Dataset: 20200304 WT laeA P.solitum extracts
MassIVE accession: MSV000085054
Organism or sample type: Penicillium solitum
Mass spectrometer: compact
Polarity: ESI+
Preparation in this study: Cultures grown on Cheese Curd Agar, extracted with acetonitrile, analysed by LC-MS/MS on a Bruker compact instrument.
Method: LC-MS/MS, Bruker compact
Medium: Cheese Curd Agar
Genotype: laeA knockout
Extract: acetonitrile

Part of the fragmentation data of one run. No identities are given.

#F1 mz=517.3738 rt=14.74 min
{"peaks": [[517.375,100],[515.468,1],[515.396,4],[515.346,2],[498.385,1],[481.796,1],[479.333,1],[476.022,1],[443.506,1],[412.141,1],[393.950,1],[390.959,1],[390.184,1],[383.114,1],[352.907,1],[344.952,1],[318.220,1],[300.016,1],[292.221,1],[271.122,1],[267.134,1],[257.263,2],[238.101,2],[223.065,1],[191.095,1],[172.135,1],[158.989,1],[107.082,1]]}

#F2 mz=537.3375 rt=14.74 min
{"peaks": [[537.342,96],[363.785,2],[312.294,4],[311.366,6],[311.293,88],[302.307,2],[284.297,47],[283.265,27],[274.274,10],[257.295,3],[257.261,9],[256.263,100],[102.088,2]]}

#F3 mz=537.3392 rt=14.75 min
{"peaks": [[537.343,92],[535.356,3],[318.796,2],[312.298,3],[311.295,78],[302.307,3],[284.294,44],[283.265,31],[282.280,3],[274.278,8],[257.269,2],[256.265,100]]}

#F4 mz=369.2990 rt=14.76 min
{"peaks": [[369.296,39],[367.225,7],[353.194,6],[330.187,5],[326.368,5],[325.328,24],[324.329,100],[322.314,5],[276.909,6],[268.282,5],[240.086,5],[232.092,5],[224.207,5],[196.169,6],[186.006,5],[184.889,8],[174.005,6],[173.026,6],[170.999,6],[161.099,5],[158.127,5],[116.977,7],[111.117,6],[109.098,5],[107.090,6],[106.095,7],[98.104,5],[95.086,8]]}

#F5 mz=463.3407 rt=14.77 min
{"peaks": [[463.338,100],[461.323,27],[461.282,8],[444.375,6],[430.231,5],[424.284,6],[376.421,5],[351.202,7],[337.237,9],[337.179,7],[335.829,5],[318.246,5],[302.302,6],[302.240,8],[266.170,5],[264.878,5],[232.094,5],[228.050,6],[223.032,5],[189.021,5],[183.085,5],[174.131,5],[171.094,5],[170.084,6],[165.101,5],[155.992,5],[129.990,6],[109.099,5]]}

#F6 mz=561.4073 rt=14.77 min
{"peaks": [[559.671,29],[559.416,100],[559.365,35],[559.139,31],[501.776,29],[471.320,25],[455.328,26],[380.072,24],[323.295,23],[320.257,29],[319.246,34],[318.245,47],[282.272,57],[281.299,43],[263.150,25],[261.219,24],[256.286,28],[247.244,43],[223.103,29],[200.868,36],[199.028,28],[184.902,26],[163.012,23],[137.136,23],[118.975,24],[113.126,26],[103.038,28],[97.101,35]]}

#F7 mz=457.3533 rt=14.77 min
{"peaks": [[457.352,100],[455.339,8],[455.220,2],[439.361,1],[411.244,1],[397.186,1],[339.335,2],[315.115,2],[307.138,1],[291.088,1],[279.085,1],[259.063,1],[254.219,1],[240.950,1],[239.112,2],[231.048,1],[220.002,1],[219.170,1],[197.081,1],[195.110,1],[184.883,1],[177.126,1],[127.971,1],[127.122,1],[121.103,1],[119.094,2],[118.993,2],[118.970,6]]}

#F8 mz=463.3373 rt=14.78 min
{"peaks": [[463.335,100],[461.316,48],[440.286,8],[421.100,9],[399.275,8],[370.990,8],[359.209,8],[325.039,9],[307.215,9],[288.124,8],[282.054,8],[278.126,8],[241.130,8],[229.169,8],[225.041,14],[223.104,9],[223.064,19],[220.062,12],[196.995,10],[181.022,9],[170.990,8],[158.958,12],[156.073,9],[156.047,8],[142.061,8],[131.081,13],[109.105,8],[99.037,8]]}

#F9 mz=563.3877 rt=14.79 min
{"peaks": [[563.393,55],[561.396,100],[310.318,3],[284.284,2],[283.300,3],[282.285,7],[281.311,2],[158.961,3]]}

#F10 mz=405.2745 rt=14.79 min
{"peaks": [[403.406,14],[403.305,12],[403.237,19],[391.231,25],[390.231,18],[349.189,14],[347.302,11],[341.063,12],[328.273,13],[321.852,13],[293.143,33],[292.118,12],[288.178,16],[284.263,20],[280.048,11],[226.025,17],[209.003,12],[199.026,16],[197.118,16],[196.113,100],[183.121,11],[171.066,19],[154.983,11],[154.032,15],[150.996,11],[142.053,18],[129.992,21],[119.087,37]]}

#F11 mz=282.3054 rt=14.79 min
{"peaks": [[240.268,11],[149.134,16],[139.112,9],[135.116,25],[134.095,8],[128.143,10],[128.106,7],[125.096,13],[123.117,11],[121.102,44],[119.089,11],[115.964,7],[114.092,28],[111.117,20],[111.080,35],[110.100,9],[109.101,43],[108.091,8],[107.086,57],[105.071,17],[102.091,10],[100.111,9],[100.076,71],[98.070,9],[97.102,100],[97.065,62],[96.089,11],[95.087,100]]}

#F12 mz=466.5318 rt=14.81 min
{"peaks": [[466.534,100],[464.370,7],[464.318,12],[369.218,3],[353.240,6],[337.234,5],[320.258,4],[298.345,4],[295.102,3],[288.152,3],[283.279,4],[269.111,3],[266.158,4],[242.278,3],[204.136,3],[190.036,3],[188.013,4],[184.891,3],[172.112,4],[167.030,6],[165.130,3],[129.988,11],[128.112,3],[126.102,4],[116.055,4],[113.146,4],[109.102,6],[105.072,3]]}

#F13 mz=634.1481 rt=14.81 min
{"peaks": [[634.149,100],[632.502,56],[632.382,20],[631.566,24],[631.477,95],[493.332,19],[438.353,22],[382.336,16],[379.170,16],[358.075,16],[357.070,21],[339.120,16],[336.246,29],[334.239,17],[323.281,17],[321.786,18],[320.241,27],[318.259,20],[311.300,32],[283.267,16],[278.854,17],[251.154,17],[226.976,26],[226.948,21],[207.136,17],[117.093,27],[108.089,15],[97.077,15]]}

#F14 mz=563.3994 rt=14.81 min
{"peaks": [[563.394,28],[561.398,100],[561.321,3],[493.342,2],[310.305,4],[282.280,8],[281.295,2],[247.242,2],[226.943,3],[109.102,2]]}

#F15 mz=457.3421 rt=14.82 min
{"peaks": [[455.448,5],[455.334,100],[455.201,6],[413.297,4],[345.089,4],[338.186,4],[332.113,6],[320.253,11],[302.253,6],[290.116,4],[285.058,5],[283.285,4],[275.047,4],[251.164,4],[245.063,4],[240.268,4],[239.005,4],[236.955,4],[206.973,4],[185.883,4],[184.098,4],[181.082,4],[149.020,4],[144.162,4],[133.086,7],[129.990,6],[119.971,4],[118.972,40]]}

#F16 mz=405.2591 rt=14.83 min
{"peaks": [[405.264,100],[391.235,4],[366.429,3],[295.143,3],[293.136,5],[292.135,6],[284.269,3],[251.034,3],[232.998,3],[209.024,3],[208.992,3],[199.030,3],[196.121,10],[189.092,3],[186.014,3],[185.093,3],[184.888,5],[182.909,3],[155.078,3],[149.021,4],[142.057,6],[135.001,4],[134.090,3],[133.086,4],[119.086,4],[118.975,5],[112.050,4],[111.064,3]]}

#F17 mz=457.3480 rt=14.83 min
{"peaks": [[457.352,100],[455.333,14],[455.202,1],[423.370,1],[395.306,1],[392.787,1],[387.231,1],[367.297,1],[331.115,3],[329.100,1],[327.190,1],[320.262,2],[318.240,1],[290.981,1],[283.282,2],[256.262,1],[252.053,1],[233.983,1],[219.989,1],[197.972,1],[179.068,1],[167.029,1],[137.955,1],[135.973,1],[118.988,2],[118.972,4],[114.087,1],[99.050,1]]}

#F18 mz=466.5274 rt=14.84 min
{"peaks": [[464.321,100],[439.836,25],[426.284,25],[399.252,28],[373.231,23],[339.113,24],[330.174,28],[319.191,25],[292.186,29],[281.056,28],[269.114,34],[238.088,26],[231.019,26],[225.077,34],[224.130,32],[217.034,25],[185.033,23],[173.017,36],[172.119,54],[170.113,35],[155.078,24],[155.038,23],[138.919,42],[133.091,24],[129.991,63],[125.028,29],[116.055,90],[112.049,24]]}

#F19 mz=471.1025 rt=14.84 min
{"peaks": [[286.032,5],[268.028,3],[174.112,4],[173.121,7],[172.116,100],[128.145,6],[118.048,3],[117.058,3],[116.053,64]]}

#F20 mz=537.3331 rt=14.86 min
{"peaks": [[537.341,100],[535.342,2],[408.787,2],[381.803,1],[364.790,1],[363.802,3],[336.266,1],[320.265,1],[318.786,2],[312.296,2],[311.296,33],[302.325,1],[284.299,10],[283.264,13],[280.917,1],[274.279,2],[257.283,2],[257.256,1],[256.263,36],[200.891,1],[200.099,1],[198.216,2],[133.087,1],[102.091,1],[95.082,1]]}

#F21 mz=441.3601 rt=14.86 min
{"peaks": [[441.357,100],[439.343,4],[439.227,6],[424.347,2],[380.165,2],[334.244,3],[333.012,3],[331.161,3],[331.117,5],[330.108,2],[327.110,2],[318.231,2],[310.144,2],[301.154,3],[301.099,2],[297.212,2],[276.152,2],[233.186,2],[199.188,2],[189.015,3],[183.098,2],[170.995,2],[167.106,4],[149.136,2],[127.114,2],[116.058,3],[99.068,2],[95.095,2]]}

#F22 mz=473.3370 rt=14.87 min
{"peaks": [[471.356,8],[471.129,4],[471.100,5],[288.046,2],[288.021,3],[286.039,2],[270.024,2],[174.114,5],[173.119,15],[172.116,100],[128.144,4],[118.049,5],[117.056,6],[116.053,73]]}

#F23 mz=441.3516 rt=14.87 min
{"peaks": [[441.356,100],[439.421,2],[439.345,3],[439.285,4],[439.219,5],[353.187,2],[333.134,2],[331.112,4],[312.143,2],[301.159,2],[301.092,3],[289.005,2],[278.223,3],[225.169,2],[218.102,3],[214.073,2],[203.123,2],[200.019,3],[185.113,3],[184.029,2],[179.063,2],[168.139,2],[165.100,3],[158.022,2],[135.002,2],[131.081,2],[127.108,3],[109.106,2]]}

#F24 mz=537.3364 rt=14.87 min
{"peaks": [[537.343,100],[535.352,1],[535.306,1],[426.797,1],[415.793,1],[408.780,3],[363.786,2],[331.175,1],[320.269,2],[319.802,1],[312.315,2],[311.295,25],[302.988,1],[302.321,1],[285.291,1],[284.306,11],[283.262,8],[278.034,1],[274.281,1],[257.280,3],[256.265,28],[198.217,3],[197.974,1],[171.063,1],[156.076,1],[135.005,1],[131.010,1],[129.994,2]]}

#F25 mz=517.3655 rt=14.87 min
{"peaks": [[517.372,100],[515.402,3],[510.565,1],[473.400,1],[457.362,1],[432.295,1],[380.291,2],[379.353,1],[379.279,1],[365.188,1],[347.245,1],[337.229,1],[318.247,1],[317.220,1],[260.114,1],[260.040,1],[242.206,1],[241.087,1],[205.085,1],[202.955,1],[199.103,1],[182.093,1],[175.148,1],[174.128,1],[172.115,1],[170.018,1],[139.077,1],[116.053,1]]}

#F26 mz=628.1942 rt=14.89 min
{"peaks": [[626.396,15],[625.388,19],[429.089,6],[373.093,5],[371.101,9],[360.033,4],[359.035,9],[357.072,22],[356.070,30],[355.070,100],[342.025,5],[341.015,16],[300.060,8],[299.063,22],[297.090,5],[286.010,5],[285.011,18],[283.050,4],[282.056,6],[281.052,24],[268.008,4],[267.002,15],[225.052,9],[224.063,10],[223.064,54],[208.034,5],[207.026,6],[149.047,7]]}

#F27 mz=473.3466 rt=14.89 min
{"peaks": [[473.347,100],[471.370,2],[471.104,3],[286.034,2],[270.027,1],[268.032,1],[209.100,1],[181.085,1],[174.113,3],[173.150,1],[173.120,6],[172.117,36],[135.001,2],[132.988,1],[129.984,1],[129.161,1],[129.145,1],[128.142,2],[117.055,3],[116.053,23]]}

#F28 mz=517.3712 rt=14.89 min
{"peaks": [[517.375,100],[515.400,4],[514.431,1],[504.362,1],[484.379,1],[451.307,1],[450.213,1],[442.251,1],[441.204,1],[413.217,1],[387.218,1],[380.299,1],[379.296,2],[347.170,1],[337.077,1],[299.124,1],[290.222,1],[281.085,1],[271.076,1],[265.094,1],[235.224,1],[175.143,1],[174.009,1],[173.120,1],[172.115,1],[152.101,1],[129.997,1],[116.050,1]]}

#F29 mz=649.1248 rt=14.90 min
{"peaks": [[647.538,48],[647.479,100],[647.408,90],[646.916,43],[646.745,48],[616.449,38],[587.418,38],[501.305,44],[467.393,38],[460.302,39],[458.289,38],[437.325,47],[424.262,45],[409.280,48],[389.301,44],[353.203,38],[333.151,45],[320.261,59],[244.143,39],[226.953,81],[208.060,38],[205.094,37],[194.122,43],[193.067,40],[184.032,39],[115.086,43],[108.083,37],[99.085,55]]}

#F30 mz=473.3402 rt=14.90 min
{"peaks": [[471.359,11],[471.133,3],[471.093,5],[363.877,2],[334.228,3],[326.656,2],[288.029,3],[286.040,2],[270.016,4],[215.155,2],[203.043,2],[174.114,5],[173.120,14],[172.115,100],[128.145,9],[118.049,3],[117.056,2],[116.053,68],[96.929,2]]}

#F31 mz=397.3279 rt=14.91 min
{"peaks": [[397.330,100],[382.372,5],[361.308,9],[311.294,28],[309.280,8],[299.367,6],[297.287,14],[286.109,8],[281.056,6],[267.193,6],[235.069,6],[226.082,6],[222.080,8],[211.140,5],[209.069,6],[201.060,6],[192.118,7],[174.989,7],[170.014,12],[157.107,6],[155.111,7],[154.126,6],[127.982,6],[125.144,6],[123.936,9],[119.083,6],[116.049,6],[114.092,9]]}

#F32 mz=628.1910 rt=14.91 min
{"peaks": [[626.399,25],[625.403,30],[429.096,7],[373.084,10],[371.098,16],[361.020,6],[360.029,6],[359.031,19],[357.071,23],[356.075,37],[355.071,100],[341.017,18],[301.056,9],[300.056,5],[299.060,24],[297.088,9],[286.016,5],[285.012,18],[281.055,21],[268.997,6],[268.000,5],[267.003,17],[225.052,12],[224.065,16],[223.065,65],[221.084,5],[207.030,9],[149.045,11]]}

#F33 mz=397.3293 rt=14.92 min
{"peaks": [[397.332,100],[362.291,7],[361.293,13],[337.023,7],[331.172,7],[322.168,8],[311.293,17],[309.271,9],[298.297,7],[288.167,7],[266.260,10],[261.153,7],[249.263,8],[228.874,8],[195.103,7],[191.012,7],[187.001,10],[175.005,7],[168.133,6],[161.033,6],[158.960,7],[157.020,10],[151.007,8],[145.014,7],[142.121,8],[121.067,8],[116.057,8],[111.119,7]]}

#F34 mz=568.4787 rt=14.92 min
{"peaks": [[566.571,27],[565.852,21],[555.869,24],[399.287,22],[333.213,23],[320.034,21],[311.359,20],[311.324,32],[311.289,87],[284.328,32],[284.293,100],[283.303,21],[283.184,25],[282.274,43],[226.950,68],[225.270,21],[182.201,22],[177.109,58],[169.187,21],[158.962,50],[133.088,58],[133.016,19],[129.984,20],[127.145,20],[113.127,20],[113.102,22],[107.086,24],[103.072,19]]}

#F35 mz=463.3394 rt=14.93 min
{"peaks": [[461.313,100],[434.452,22],[433.253,15],[415.282,18],[404.315,14],[378.282,16],[338.230,23],[337.231,82],[331.151,17],[299.060,16],[283.272,21],[272.192,14],[247.103,15],[242.893,17],[231.818,16],[231.156,20],[230.027,16],[228.219,15],[226.905,15],[214.246,14],[200.107,18],[184.884,19],[173.132,16],[145.960,15],[135.135,16],[135.004,27],[128.116,17],[103.040,14]]}

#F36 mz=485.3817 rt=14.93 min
{"peaks": [[485.384,100],[483.365,4],[483.277,3],[483.179,1],[363.721,1],[347.175,1],[326.147,1],[317.111,1],[315.803,1],[302.256,1],[284.274,1],[283.266,2],[267.093,1],[261.227,1],[259.120,1],[256.276,1],[228.230,2],[214.058,1],[210.113,2],[200.202,1],[196.086,1],[174.091,1],[174.010,1],[160.002,1],[133.086,1],[133.022,1],[121.061,1],[107.067,1]]}

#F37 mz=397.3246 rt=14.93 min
{"peaks": [[395.205,90],[383.336,69],[342.178,52],[311.296,49],[310.283,62],[309.280,73],[297.289,49],[281.110,53],[251.100,51],[227.072,57],[195.066,51],[189.164,51],[186.020,48],[185.096,52],[172.111,91],[170.014,97],[165.970,57],[165.091,58],[159.997,60],[143.999,57],[134.050,56],[128.105,52],[121.072,100],[116.106,61],[116.057,73],[109.100,82],[101.970,51],[98.106,54]]}

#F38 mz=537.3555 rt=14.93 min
{"peaks": [[535.332,9],[491.806,4],[467.232,4],[408.802,6],[381.812,4],[363.792,11],[318.792,4],[312.323,4],[311.297,63],[311.135,4],[284.297,27],[283.264,15],[282.971,5],[271.139,4],[262.179,4],[257.275,4],[256.265,100],[240.847,4],[223.143,4],[199.090,5],[197.971,8],[180.112,4],[175.142,4],[171.101,4],[158.968,5],[149.027,5],[129.053,4],[102.095,5]]}

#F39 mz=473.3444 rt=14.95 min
{"peaks": [[473.347,100],[471.375,2],[471.326,1],[471.274,1],[471.115,1],[361.231,1],[347.107,1],[336.247,1],[302.244,1],[286.032,1],[257.068,1],[232.163,1],[232.088,1],[212.899,1],[210.108,1],[196.091,1],[183.106,1],[174.127,1],[174.113,1],[173.118,3],[172.115,19],[129.149,1],[128.143,1],[120.989,1],[118.053,1],[117.059,1],[116.052,15],[106.955,1]]}

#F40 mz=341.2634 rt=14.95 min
{"peaks": [[341.267,100],[338.151,10],[296.309,10],[280.274,11],[272.134,11],[255.284,13],[255.229,10],[246.247,11],[246.049,11],[240.235,12],[233.244,10],[201.184,11],[189.054,11],[187.074,13],[163.122,13],[163.106,10],[158.991,12],[156.162,19],[150.998,13],[147.032,12],[140.937,10],[138.127,11],[135.125,10],[130.123,13],[125.109,18],[101.088,11],[98.106,14],[97.102,17]]}

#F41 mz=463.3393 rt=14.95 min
{"peaks": [[461.315,100],[417.342,10],[415.241,18],[356.985,10],[352.215,11],[351.203,10],[338.242,12],[337.236,55],[318.236,15],[275.235,10],[249.148,10],[249.020,11],[241.076,11],[234.017,13],[226.956,11],[225.902,12],[223.078,10],[221.146,13],[205.195,17],[197.966,11],[184.976,18],[173.064,10],[171.080,15],[160.974,11],[158.961,12],[150.983,15],[135.008,17],[113.058,10]]}

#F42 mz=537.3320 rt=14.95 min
{"peaks": [[467.427,9],[453.807,8],[409.362,9],[408.831,10],[408.783,14],[381.810,21],[363.793,20],[358.276,8],[341.211,9],[334.238,7],[318.789,10],[311.294,59],[309.203,7],[302.320,13],[284.295,47],[283.262,44],[274.268,13],[271.150,7],[257.264,8],[256.263,100],[254.945,7],[219.007,7],[198.227,10],[171.027,7],[151.110,8],[129.990,8],[102.095,9],[98.118,7]]}

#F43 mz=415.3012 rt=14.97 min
{"peaks": [[413.419,3],[413.324,100],[413.205,3],[303.083,3],[302.246,3],[119.084,6]]}

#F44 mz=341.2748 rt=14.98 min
{"peaks": [[339.125,34],[255.239,63],[240.224,40],[229.078,38],[226.195,39],[225.900,32],[203.176,33],[203.071,39],[200.198,56],[154.141,49],[153.138,34],[152.108,30],[151.147,33],[147.113,36],[145.093,35],[141.038,34],[140.111,32],[137.128,47],[137.109,34],[135.121,31],[119.084,41],[118.969,36],[114.092,41],[113.060,41],[100.077,34],[98.974,37],[97.099,30],[95.088,100]]}

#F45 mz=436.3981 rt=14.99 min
{"peaks": [[434.310,66],[392.184,48],[352.170,52],[339.301,48],[328.204,53],[295.046,52],[271.253,48],[252.893,60],[252.044,45],[246.979,48],[238.839,54],[235.976,51],[235.149,48],[202.956,51],[201.088,46],[195.118,46],[185.888,48],[185.120,44],[184.973,44],[184.889,100],[180.080,46],[177.005,61],[173.097,58],[154.125,52],[154.090,73],[133.081,59],[120.093,62],[109.102,50]]}

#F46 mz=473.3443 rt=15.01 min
{"peaks": [[473.346,100],[471.359,3],[471.302,1],[471.213,1],[471.102,14],[425.213,1],[408.852,1],[366.148,1],[366.119,1],[347.109,1],[338.357,1],[302.274,1],[286.029,1],[195.100,1],[173.119,2],[172.115,3],[128.145,1],[118.967,1],[116.053,1]]}

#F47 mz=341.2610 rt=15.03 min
{"peaks": [[341.262,100],[339.141,8],[325.135,8],[296.298,20],[289.009,9],[267.137,8],[258.278,10],[257.260,10],[232.133,9],[228.035,8],[205.057,8],[186.210,8],[181.995,8],[173.015,9],[167.148,12],[166.996,9],[158.114,11],[147.979,7],[147.007,8],[143.022,8],[130.962,8],[126.110,8],[125.103,8],[119.087,13],[117.955,9],[109.112,11],[97.100,20],[97.063,16]]}

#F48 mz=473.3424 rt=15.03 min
{"peaks": [[473.347,100],[471.363,2],[471.255,1],[471.117,1],[457.414,1],[427.205,1],[407.209,1],[331.138,1],[270.032,1],[259.058,1],[210.114,1],[184.887,1],[174.111,1],[173.120,3],[172.114,13],[135.000,1],[129.990,1],[128.141,2],[118.047,1],[117.068,1],[117.050,1],[116.054,8]]}

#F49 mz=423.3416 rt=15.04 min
{"peaks": [[423.346,100],[421.330,7],[421.288,7],[421.219,5],[335.189,3],[318.137,3],[301.183,3],[255.175,3],[248.081,4],[240.237,3],[229.004,3],[199.038,3],[188.051,4],[185.980,3],[184.025,11],[183.999,4],[180.024,3],[174.004,3],[170.011,7],[165.048,3],[153.013,3],[133.089,4],[129.992,5],[127.126,4],[123.063,3],[119.082,3],[109.103,3],[107.961,4]]}

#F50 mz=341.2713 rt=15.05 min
{"peaks": [[300.062,24],[298.339,30],[296.288,32],[280.297,33],[258.263,44],[257.274,100],[256.260,38],[233.876,28],[215.857,34],[206.972,42],[200.205,41],[190.127,27],[185.168,28],[173.989,26],[173.182,24],[135.006,44],[134.977,25],[132.986,29],[130.999,44],[124.120,36],[118.971,31],[111.076,27],[111.009,24],[105.045,30],[102.087,28],[100.079,43],[99.085,26],[96.088,34]]}

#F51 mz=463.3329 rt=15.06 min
{"peaks": [[463.339,100],[461.411,3],[461.366,12],[461.310,30],[461.178,3],[447.393,5],[446.476,4],[446.392,23],[445.391,64],[335.099,4],[327.212,3],[318.276,3],[284.811,3],[265.962,3],[197.137,3],[196.124,4],[195.152,5],[195.124,38],[177.111,7],[151.106,3],[133.085,12],[129.989,5],[125.136,5],[119.084,5],[111.118,4],[109.102,3],[107.117,3],[97.098,6]]}
